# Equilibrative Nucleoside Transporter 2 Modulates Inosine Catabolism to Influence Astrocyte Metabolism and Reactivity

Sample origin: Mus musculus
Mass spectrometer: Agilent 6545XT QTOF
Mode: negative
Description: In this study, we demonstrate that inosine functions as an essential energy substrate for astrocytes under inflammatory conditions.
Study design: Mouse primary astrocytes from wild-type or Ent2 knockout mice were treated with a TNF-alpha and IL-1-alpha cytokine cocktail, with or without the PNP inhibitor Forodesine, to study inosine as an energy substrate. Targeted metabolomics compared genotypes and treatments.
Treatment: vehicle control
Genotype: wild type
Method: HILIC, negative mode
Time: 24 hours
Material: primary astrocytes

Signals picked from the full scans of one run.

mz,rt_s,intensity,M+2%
172.0,111,4.6e2,-
77.0,111,4.0e2,-
181.0,113,6.1e2,-
198.0,113,8.5e3,-
134.9,114,2.7e3,-
92.9,114,1.9e3,-
94.9,114,1.2e3,-
135.0,114,5.5e2,-
95.0,114,3.7e2,-
200.0,114,3.3e3,-
258.9,114,3.3e3,-
146.0,114,9.7e2,-
136.9,114,8.5e2,-
166.0,114,8.2e2,-
257.9,114,5.8e2,-
199.0,115,1.4e3,-
97.0,115,1.4e3,-
53.0,116,3.7e2,-
99.0,118,4.1e2,-
199.0,125,1.0e3,-
99.9,127,6.4e2,-
258.9,127,3.4e3,11
257.9,127,8.6e2,-
232.9,128,5.3e2,-
83.0,128,1.4e4,-
85.0,128,3.9e3,-
92.9,128,1.8e3,-
134.9,128,1.8e3,-
146.0,128,1.6e3,-
94.9,128,1.1e3,-
136.9,128,7.3e2,-
98.9,129,2.1e5,25
67.0,131,5.5e2,-
157.0,131,6.8e2,-
162.8,131,4.4e2,-
164.1,133,5.4e2,-
160.8,134,4.1e2,-
89.0,135,4.8e2,-
257.9,137,4.6e2,-
355.1,139,3.6e2,-
